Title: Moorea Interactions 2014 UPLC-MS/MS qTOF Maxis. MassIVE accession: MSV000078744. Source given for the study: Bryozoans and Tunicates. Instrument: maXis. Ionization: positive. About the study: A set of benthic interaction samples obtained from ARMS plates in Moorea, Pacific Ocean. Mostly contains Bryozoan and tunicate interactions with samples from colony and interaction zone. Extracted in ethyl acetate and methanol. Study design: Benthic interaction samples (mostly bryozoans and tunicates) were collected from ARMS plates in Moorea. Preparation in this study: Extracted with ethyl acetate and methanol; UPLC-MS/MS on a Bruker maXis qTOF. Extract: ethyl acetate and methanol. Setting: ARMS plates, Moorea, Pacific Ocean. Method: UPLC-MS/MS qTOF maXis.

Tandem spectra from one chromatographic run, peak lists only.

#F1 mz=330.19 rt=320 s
(106.04,100),(122.03,55),(136.87,51),(147.96,48),(193.87,57),(193.92,48),(213.04,56),(224.81,62),(245.78,51),(269.80,61),(275.30,50),(281.77,54),(312.22,61),(330.19,68)

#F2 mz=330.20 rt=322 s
(49.91,53),(53.02,39),(106.05,42),(122.02,42),(122.99,41),(136.87,44),(142.99,41),(158.99,50),(189.88,45),(216.28,48),(260.81,43),(299.77,53),(312.19,51),(330.19,100)

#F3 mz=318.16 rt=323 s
(52.70,31),(105.08,31),(187.83,38),(196.31,32),(212.29,29),(212.91,31),(213.81,31),(215.79,30),(254.17,29),(256.15,100),(257.16,38),(262.84,37),(270.16,67),(318.16,59)

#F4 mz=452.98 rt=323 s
(104.06,59),(116.04,63),(135.06,69),(139.97,49),(172.97,53),(185.98,51),(262.96,69),(264.81,54),(288.53,63),(300.00,64),(300.15,72),(311.13,100),(341.08,66),(388.18,52)

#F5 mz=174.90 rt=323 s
(103.35,28),(106.95,53),(109.97,7),(134.89,37),(136.92,35),(138.89,27),(139.89,31),(142.92,46),(156.89,38),(172.79,40),(174.90,100)

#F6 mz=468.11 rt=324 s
(46.91,8),(104.06,9),(124.95,12),(158.02,11),(184.00,100),(185.00,10),(220.50,9),(225.95,11),(258.00,10),(285.12,9),(289.32,10),(291.78,11),(294.78,8),(333.32,12)

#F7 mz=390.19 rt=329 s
(109.64,27),(132.05,30),(133.96,28),(135.07,27),(148.96,77),(156.92,34),(183.93,26),(192.79,31),(199.42,26),(265.07,29),(269.05,27),(328.18,100),(370.71,29),(390.19,26)

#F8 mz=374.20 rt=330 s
(58.38,20),(161.04,17),(228.30,22),(228.86,17),(238.15,18),(298.77,19),(302.81,21),(307.26,17),(308.72,18),(312.19,100),(313.21,18),(336.73,19),(343.06,19),(374.20,41)

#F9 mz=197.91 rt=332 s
(65.06,25),(96.17,33),(100.91,37),(118.07,24),(120.90,44),(122.59,30),(122.90,25),(138.90,100),(156.90,57),(169.01,25),(174.90,76),(175.89,23),(175.92,24),(176.91,53)

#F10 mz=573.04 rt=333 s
(142.88,33),(149.07,29),(186.02,34),(201.09,31),(224.12,31),(254.94,31),(277.00,33),(282.06,36),(313.42,33),(353.66,36),(398.65,28),(441.56,35),(446.63,32),(573.04,100)

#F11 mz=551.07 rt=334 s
(141.04,23),(173.06,23),(281.98,24),(287.05,23),(342.75,23),(414.61,22),(417.14,40),(417.92,23),(435.14,35),(438.02,30),(453.14,100),(453.20,23),(466.12,23),(471.14,24)

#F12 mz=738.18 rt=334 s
(107.92,15),(109.06,16),(226.85,31),(283.83,14),(298.08,17),(336.05,15),(414.14,16),(437.01,100),(437.07,16),(438.02,24),(448.90,16),(496.08,17),(710.98,14),(738.14,15)

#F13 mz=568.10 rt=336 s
(69.92,10),(140.13,9),(154.94,10),(155.05,9),(157.03,17),(158.84,10),(161.06,9),(184.00,100),(202.09,8),(253.11,8),(295.77,9),(364.16,9),(385.11,14),(554.02,9)

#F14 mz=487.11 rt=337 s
(69.52,39),(121.05,59),(124.00,37),(197.20,38),(240.51,42),(335.68,46),(336.74,44),(346.90,45),(358.07,39),(387.11,50),(428.67,60),(431.03,55),(485.05,38),(487.11,100)

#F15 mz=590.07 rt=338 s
(184.00,40),(278.13,41),(323.13,47),(350.35,44),(381.71,41),(385.10,100),(391.11,42),(418.67,44),(437.01,51),(440.02,40),(460.90,41),(508.52,45),(530.57,45),(590.09,41)

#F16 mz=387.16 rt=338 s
(45.35,45),(88.01,41),(130.60,32),(150.36,32),(174.94,50),(218.99,33),(228.14,38),(272.98,33),(284.17,70),(293.50,34),(328.18,100),(329.19,38),(343.02,37),(365.03,47)

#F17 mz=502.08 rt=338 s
(97.06,49),(108.98,44),(129.00,65),(142.89,51),(175.08,47),(182.86,44),(226.99,58),(260.92,42),(304.88,44),(354.90,53),(359.11,100),(409.01,49),(412.33,48),(494.16,51)

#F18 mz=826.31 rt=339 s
(353.07,33),(354.09,34),(361.58,46),(396.58,100),(397.10,34),(397.10,40),(410.08,34),(437.01,53),(445.09,33),(537.12,59),(537.62,34),(590.77,39),(696.35,34),(752.67,41)

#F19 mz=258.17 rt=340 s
(78.34,50),(97.95,43),(136.87,82),(161.77,50),(179.91,61),(198.84,39),(199.84,46),(200.84,41),(218.84,42),(234.84,72),(234.86,49),(235.28,59),(236.85,41),(252.84,100)

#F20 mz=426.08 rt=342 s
(64.71,33),(112.04,33),(117.04,31),(141.97,36),(165.95,44),(214.85,33),(229.13,98),(254.15,33),(261.56,33),(267.02,33),(269.82,49),(285.12,100),(315.06,37),(365.04,34)

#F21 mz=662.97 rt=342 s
(157.07,22),(211.05,29),(282.06,31),(327.07,23),(353.08,26),(437.01,100),(438.01,61),(446.59,26),(485.00,23),(495.08,34),(537.11,24),(585.02,49),(595.67,23),(596.81,23)

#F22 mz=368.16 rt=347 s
(49.76,9),(60.69,9),(103.77,9),(158.51,15),(224.83,10),(229.01,9),(234.86,10),(236.80,10),(285.80,13),(314.83,11),(322.13,9),(323.94,12),(359.10,10),(368.16,100)

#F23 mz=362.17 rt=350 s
(120.26,12),(132.05,29),(137.08,13),(159.05,13),(190.14,14),(191.17,16),(193.01,14),(210.90,13),(235.83,13),(247.91,14),(270.16,100),(314.17,39),(319.24,13),(362.17,25)

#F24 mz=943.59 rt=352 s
(104.06,70),(189.03,41),(311.12,33),(325.02,39),(375.14,28),(505.02,39),(509.98,29),(518.09,35),(531.02,34),(563.04,38),(669.88,35),(700.45,38),(839.69,35),(943.59,100)

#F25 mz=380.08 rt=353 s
(119.00,60),(122.99,38),(134.04,31),(136.02,100),(137.03,37),(146.98,37),(162.87,32),(170.46,37),(227.43,39),(248.46,38),(262.51,39),(274.80,35),(338.74,35),(342.05,39)

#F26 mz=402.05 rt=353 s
(159.98,48),(172.96,44),(186.12,74),(203.37,40),(276.01,42),(279.97,40),(314.00,40),(318.01,42),(338.20,100),(342.03,42),(356.11,41),(371.80,43),(400.21,50),(400.24,41)

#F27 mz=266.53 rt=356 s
(55.77,58),(60.45,61),(101.97,46),(120.47,46),(123.97,72),(124.95,48),(130.95,46),(134.88,46),(175.35,46),(188.98,47),(192.88,100),(195.83,46),(202.36,51),(228.88,78)

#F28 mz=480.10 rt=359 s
(53.95,22),(98.94,21),(135.06,18),(149.00,17),(155.31,21),(184.00,87),(184.99,22),(226.04,21),(250.07,19),(299.13,17),(308.17,17),(339.14,100),(340.15,38),(368.72,17)

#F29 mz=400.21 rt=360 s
(84.99,27),(132.05,21),(245.38,21),(258.17,26),(271.06,25),(296.16,22),(310.03,22),(316.96,23),(320.05,20),(336.21,23),(338.20,100),(339.20,41),(382.21,23),(400.21,25)

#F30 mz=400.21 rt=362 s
(77.96,28),(123.98,27),(124.95,23),(129.47,26),(186.15,28),(255.12,22),(274.71,23),(294.74,24),(313.05,23),(336.19,23),(338.20,100),(341.02,44),(360.87,24),(400.22,66)

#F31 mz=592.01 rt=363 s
(106.79,41),(131.03,47),(146.92,92),(147.93,72),(207.91,60),(309.00,45),(344.22,45),(385.11,100),(386.12,50),(390.85,45),(408.09,46),(456.06,43),(505.02,62),(531.02,97)

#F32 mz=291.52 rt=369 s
(67.45,21),(104.06,23),(120.47,28),(129.39,25),(136.87,21),(157.47,24),(158.49,27),(178.89,20),(197.81,20),(200.97,20),(235.02,23),(240.00,23),(249.08,100),(252.87,21)

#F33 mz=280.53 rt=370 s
(65.19,41),(95.05,60),(118.87,48),(129.02,41),(129.47,70),(138.47,51),(147.47,50),(157.47,44),(166.47,49),(170.04,45),(183.99,51),(187.86,50),(224.03,100),(272.85,45)

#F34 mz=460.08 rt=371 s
(145.93,36),(176.92,100),(188.07,36),(195.92,36),(230.04,64),(238.39,38),(262.87,35),(266.07,35),(286.08,37),(290.16,39),(304.44,48),(398.17,45),(417.06,99),(418.06,67)

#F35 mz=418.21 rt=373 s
(151.06,32),(154.88,28),(235.08,33),(249.87,28),(270.50,41),(278.02,30),(286.21,30),(301.01,34),(306.87,35),(312.20,40),(356.20,90),(357.22,28),(404.20,34),(418.21,100)

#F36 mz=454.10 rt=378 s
(129.08,22),(137.08,26),(142.88,37),(154.95,30),(239.13,22),(255.99,25),(280.18,27),(282.16,35),(298.19,28),(311.48,24),(313.14,100),(351.00,35),(368.98,29),(371.00,41)

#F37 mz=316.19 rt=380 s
(107.82,53),(118.04,52),(136.87,54),(147.98,48),(152.89,47),(166.00,47),(170.90,54),(174.12,53),(175.00,51),(182.97,47),(228.88,47),(258.17,100),(267.87,48),(314.21,81)

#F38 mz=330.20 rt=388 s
(100.04,35),(122.05,37),(140.46,33),(147.44,38),(148.47,37),(157.59,38),(170.88,33),(226.83,41),(269.18,43),(270.80,44),(272.79,35),(310.18,100),(313.24,38),(330.19,90)

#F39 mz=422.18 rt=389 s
(60.34,6),(111.46,6),(128.86,7),(149.00,5),(154.88,5),(157.98,6),(181.98,6),(193.91,5),(258.94,5),(311.58,5),(311.82,5),(318.78,5),(422.18,100),(422.26,6)

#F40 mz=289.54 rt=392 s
(81.87,36),(104.06,36),(135.07,36),(138.47,100),(139.28,32),(143.04,32),(144.96,32),(148.48,39),(157.47,37),(210.88,32),(246.84,34),(268.56,34),(277.98,41),(284.51,37)

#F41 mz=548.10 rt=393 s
(70.13,14),(87.11,14),(105.41,14),(124.18,14),(124.94,14),(157.03,14),(215.03,14),(333.13,67),(351.14,27),(386.31,16),(389.13,15),(407.14,100),(408.14,31),(454.50,15)

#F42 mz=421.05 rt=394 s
(77.00,20),(105.02,21),(141.03,32),(146.92,100),(176.05,21),(183.99,26),(220.96,78),(293.00,18),(321.01,53),(322.01,22),(326.20,22),(419.10,23),(419.22,23),(421.05,70)

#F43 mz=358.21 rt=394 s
(55.52,22),(70.25,29),(136.98,20),(141.99,20),(163.74,21),(185.96,20),(242.00,21),(261.80,20),(296.21,22),(314.20,21),(314.24,21),(340.22,26),(356.20,84),(358.22,100)

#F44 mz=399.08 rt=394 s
(125.46,42),(144.90,31),(166.00,40),(167.08,33),(216.98,34),(254.07,31),(305.72,36),(328.80,32),(338.20,100),(339.20,31),(340.22,49),(341.13,35),(359.13,35),(399.14,34)

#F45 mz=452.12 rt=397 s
(135.88,4),(148.60,4),(154.95,11),(246.37,4),(251.16,4),(252.97,4),(270.37,4),(278.55,4),(280.18,100),(281.18,25),(298.18,31),(299.19,5),(371.00,5),(378.12,5)

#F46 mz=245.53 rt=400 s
(84.70,45),(118.87,39),(123.95,38),(136.87,100),(149.94,43),(151.85,34),(154.88,48),(168.08,43),(174.86,36),(195.41,37),(201.92,43),(213.05,50),(224.81,36),(237.03,43)

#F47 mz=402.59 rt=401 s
(184.00,19),(205.03,18),(205.37,18),(260.54,20),(293.05,33),(312.87,19),(341.03,62),(342.03,24),(343.06,23),(361.05,28),(400.14,30),(400.17,24),(400.21,32),(402.22,100)

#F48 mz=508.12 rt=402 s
(67.81,36),(104.06,35),(123.06,38),(161.07,37),(168.67,44),(183.99,100),(228.13,66),(258.96,42),(261.05,36),(327.14,36),(339.14,51),(353.16,64),(354.15,58),(508.12,47)

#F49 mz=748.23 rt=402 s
(149.04,24),(183.13,26),(183.99,100),(207.05,25),(279.16,21),(294.20,21),(336.16,24),(361.12,32),(388.08,21),(494.71,21),(563.30,61),(564.32,26),(669.76,26),(746.24,22)

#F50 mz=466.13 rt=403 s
(87.31,35),(91.74,33),(98.06,28),(111.07,31),(119.88,30),(198.88,31),(238.53,29),(284.18,34),(294.19,100),(312.19,40),(350.67,34),(420.00,38),(463.10,43),(464.16,40)

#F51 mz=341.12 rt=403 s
(105.91,75),(135.49,73),(136.87,71),(152.99,93),(158.85,80),(164.00,100),(198.88,73),(199.02,73),(212.15,75),(224.81,84),(227.95,85),(269.49,85),(286.20,75),(338.20,78)

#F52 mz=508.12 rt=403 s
(104.07,12),(123.07,12),(139.96,10),(154.95,12),(172.94,14),(253.55,12),(264.87,12),(271.49,12),(286.54,12),(339.15,18),(353.15,100),(354.15,25),(359.08,11),(387.47,11)

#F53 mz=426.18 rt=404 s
(123.04,53),(125.47,60),(135.07,55),(136.55,59),(138.47,60),(183.03,64),(187.02,57),(233.85,60),(239.83,55),(241.54,67),(248.08,100),(267.04,59),(341.05,54),(424.19,55)

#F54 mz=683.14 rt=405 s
(136.00,32),(184.01,33),(186.02,35),(208.00,33),(241.45,32),(287.64,38),(301.02,34),(352.16,44),(371.00,38),(396.10,34),(560.01,34),(624.79,33),(640.13,39),(683.15,100)

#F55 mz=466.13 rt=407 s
(129.47,22),(150.04,23),(162.91,19),(178.55,22),(242.53,21),(272.03,32),(292.17,31),(294.01,25),(294.19,100),(295.19,38),(312.19,52),(384.11,24),(409.19,21),(464.12,24)

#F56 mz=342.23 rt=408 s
(49.30,7),(55.81,7),(111.07,8),(118.88,8),(121.05,8),(156.11,7),(170.12,8),(174.11,12),(202.13,7),(230.15,23),(231.15,9),(324.22,7),(342.23,100),(342.29,7)

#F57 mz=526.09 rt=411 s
(76.20,22),(101.76,19),(104.06,35),(124.95,20),(156.13,24),(183.99,100),(305.54,22),(341.16,65),(344.18,19),(354.14,26),(354.73,19),(450.10,21),(524.14,20),(526.21,25)

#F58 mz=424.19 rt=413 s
(93.51,38),(105.02,39),(155.02,34),(192.88,35),(209.05,36),(250.03,52),(273.73,38),(281.05,43),(330.02,38),(339.07,34),(367.03,36),(405.35,43),(420.82,48),(424.19,100)

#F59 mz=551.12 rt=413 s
(104.07,12),(169.03,12),(174.05,10),(183.99,21),(221.00,10),(321.08,9),(393.31,11),(394.08,10),(403.59,10),(454.71,10),(498.27,11),(549.11,10),(549.57,10),(551.12,100)

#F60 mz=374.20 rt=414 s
(93.92,21),(118.04,42),(136.05,20),(183.10,22),(212.06,21),(224.98,23),(246.78,19),(307.02,22),(312.19,19),(316.07,22),(325.53,19),(326.20,100),(327.21,51),(374.20,52)

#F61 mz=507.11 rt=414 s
(139.01,11),(149.07,17),(166.02,12),(293.22,9),(300.76,10),(317.93,9),(392.06,9),(402.64,10),(432.88,12),(451.11,10),(489.14,9),(505.11,11),(507.11,100),(507.22,16)

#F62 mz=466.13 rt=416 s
(63.37,10),(89.62,9),(111.07,10),(135.97,10),(140.32,9),(154.94,21),(294.19,100),(302.01,9),(312.19,37),(313.23,15),(392.12,16),(463.11,31),(463.14,13),(464.10,23)

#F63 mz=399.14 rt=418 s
(103.34,59),(104.08,50),(160.97,53),(207.45,56),(228.05,58),(241.49,57),(257.93,57),(268.19,56),(281.51,52),(329.98,59),(336.68,54),(341.03,100),(365.77,53),(399.14,92)

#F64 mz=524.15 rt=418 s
(53.66,33),(94.03,26),(104.06,27),(125.99,25),(130.18,30),(134.04,29),(135.06,28),(175.03,28),(183.99,100),(223.00,26),(353.15,36),(354.16,28),(506.14,29),(524.14,43)

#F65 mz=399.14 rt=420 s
(72.04,36),(104.06,39),(124.94,38),(135.07,42),(139.94,38),(150.01,38),(180.06,51),(204.96,40),(228.98,44),(253.57,43),(273.00,39),(341.03,75),(341.05,69),(399.14,100)

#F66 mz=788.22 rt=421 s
(84.73,17),(93.32,24),(183.99,56),(317.52,22),(407.96,19),(438.07,20),(489.12,19),(571.64,19),(605.23,23),(699.16,19),(729.17,84),(730.16,22),(731.18,23),(788.22,100)

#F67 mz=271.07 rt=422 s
(99.00,100),(111.04,38),(121.05,35),(136.87,75),(146.58,28),(170.04,45),(172.54,30),(173.02,11),(174.91,26),(209.04,31),(210.80,55),(211.88,29),(239.85,48),(256.97,22)

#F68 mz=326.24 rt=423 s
(65.58,16),(71.77,17),(129.47,16),(157.03,15),(169.90,19),(180.67,15),(186.14,59),(187.15,21),(228.88,15),(240.82,18),(284.52,16),(314.92,14),(323.06,15),(326.24,100)

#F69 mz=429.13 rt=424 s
(64.63,8),(147.98,9),(184.00,12),(221.94,10),(239.53,10),(245.55,8),(266.05,10),(281.78,9),(311.16,21),(331.69,9),(350.09,9),(385.70,11),(409.12,8),(429.13,100)

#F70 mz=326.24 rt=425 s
(73.26,31),(120.95,37),(122.98,36),(130.95,36),(156.94,30),(159.13,32),(164.95,30),(184.12,47),(184.82,29),(186.14,32),(187.04,34),(249.90,29),(290.78,36),(326.24,100)

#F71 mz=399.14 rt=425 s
(97.99,40),(133.05,28),(136.93,33),(149.48,31),(150.46,30),(155.02,31),(163.53,28),(183.99,53),(219.41,35),(269.55,27),(328.05,27),(341.03,100),(350.21,32),(399.14,75)

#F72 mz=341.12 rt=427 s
(128.01,19),(134.99,19),(143.03,27),(160.02,20),(177.02,26),(216.96,22),(233.03,30),(282.14,21),(301.22,23),(309.29,21),(309.77,23),(341.06,21),(341.12,100),(341.22,25)

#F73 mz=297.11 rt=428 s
(125.05,57),(130.95,53),(133.05,61),(138.98,55),(142.47,55),(156.51,54),(158.86,100),(173.06,49),(176.94,49),(183.00,53),(184.01,51),(186.01,53),(192.80,56),(207.03,54)

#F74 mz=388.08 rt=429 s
(126.90,38),(134.04,36),(137.78,32),(144.96,40),(152.02,34),(184.99,32),(198.97,47),(204.96,30),(229.08,31),(279.07,33),(300.33,32),(328.21,33),(341.03,100),(385.13,53)

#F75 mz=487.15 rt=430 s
(184.01,15),(220.96,14),(230.89,14),(254.04,14),(287.73,14),(326.96,16),(327.85,16),(343.04,14),(373.95,15),(398.31,15),(406.06,15),(412.90,14),(462.02,14),(487.15,100)

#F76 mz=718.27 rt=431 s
(66.19,11),(66.24,11),(143.03,13),(184.00,100),(282.78,11),(339.14,29),(364.81,11),(374.07,19),(402.60,12),(410.10,11),(520.47,13),(521.27,11),(534.12,11),(718.25,11)

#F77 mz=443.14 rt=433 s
(116.15,15),(136.87,15),(143.02,18),(146.95,14),(186.01,15),(186.94,14),(188.04,15),(193.01,16),(222.89,14),(252.55,18),(308.05,17),(341.73,17),(382.18,14),(443.15,100)

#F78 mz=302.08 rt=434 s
(59.82,59),(91.02,41),(93.03,46),(105.03,66),(121.05,83),(121.07,42),(130.95,48),(133.01,46),(141.02,55),(149.07,46),(207.05,57),(227.41,56),(230.83,100),(283.00,49)

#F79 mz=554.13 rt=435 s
(165.02,35),(195.98,35),(256.15,37),(284.18,55),(290.08,100),(290.13,34),(389.55,36),(402.59,48),(403.10,42),(437.39,34),(464.15,42),(478.02,36),(498.09,38),(554.14,66)

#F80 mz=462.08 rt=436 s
(169.96,39),(223.03,33),(248.02,42),(266.04,53),(269.99,32),(290.01,36),(304.77,30),(347.70,29),(350.01,49),(362.03,37),(400.09,44),(402.09,39),(413.19,34),(462.09,100)

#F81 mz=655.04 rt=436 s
(117.04,44),(124.97,40),(157.95,40),(219.09,40),(255.06,40),(267.01,100),(285.41,63),(321.96,53),(375.76,56),(376.08,59),(390.61,51),(471.04,42),(637.04,68),(655.04,81)

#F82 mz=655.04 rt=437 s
(85.22,44),(159.13,38),(184.00,45),(265.08,43),(267.01,38),(296.06,39),(296.23,47),(376.08,89),(388.07,100),(471.04,43),(552.68,45),(637.04,47),(638.04,49),(655.03,69)

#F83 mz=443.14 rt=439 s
(115.99,14),(147.94,13),(159.05,13),(162.88,13),(176.98,14),(192.87,13),(212.94,15),(247.26,14),(290.77,15),(317.06,29),(342.12,13),(402.22,16),(443.14,100),(443.20,13)

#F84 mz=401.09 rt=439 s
(48.35,19),(104.06,39),(143.21,16),(152.99,20),(158.48,16),(162.87,25),(211.07,17),(232.99,16),(311.05,18),(311.15,18),(341.03,100),(343.04,29),(360.04,18),(399.14,50)

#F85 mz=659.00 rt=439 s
(224.96,41),(243.03,43),(249.01,41),(267.01,86),(291.03,42),(337.10,40),(377.09,49),(391.11,46),(403.15,42),(501.01,44),(523.09,45),(544.94,45),(606.25,41),(659.00,100)

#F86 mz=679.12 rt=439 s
(168.01,38),(186.01,46),(266.07,38),(301.00,40),(305.04,38),(311.14,40),(391.12,41),(401.09,58),(478.13,40),(615.18,39),(637.14,41),(664.18,40),(665.16,42),(679.12,100)

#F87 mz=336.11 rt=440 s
(56.49,8),(57.44,8),(109.06,9),(123.03,9),(133.04,7),(150.03,11),(180.02,8),(195.00,8),(209.01,8),(224.03,100),(224.99,8),(225.03,14),(296.08,7),(336.11,23)

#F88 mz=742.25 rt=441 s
(68.79,7),(99.04,8),(108.82,8),(177.66,8),(184.00,100),(185.00,7),(278.10,9),(362.54,7),(376.16,7),(388.08,14),(388.12,8),(447.14,8),(561.28,7),(599.28,12)

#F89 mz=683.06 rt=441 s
(233.98,29),(286.10,27),(335.07,24),(353.11,100),(373.09,27),(386.00,30),(402.58,33),(404.57,25),(432.11,26),(472.54,26),(666.06,35),(680.13,49),(681.12,39),(683.07,42)

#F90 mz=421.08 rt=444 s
(47.54,39),(111.48,39),(120.88,39),(140.97,41),(141.03,42),(152.99,100),(159.01,40),(198.05,38),(226.48,36),(248.99,36),(250.98,42),(277.56,44),(322.01,38),(331.08,41)

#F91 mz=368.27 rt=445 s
(81.25,15),(113.14,20),(144.11,15),(148.05,28),(149.05,15),(176.03,23),(184.95,16),(188.40,15),(196.89,15),(197.05,16),(277.95,16),(313.07,15),(368.27,100),(368.32,16)
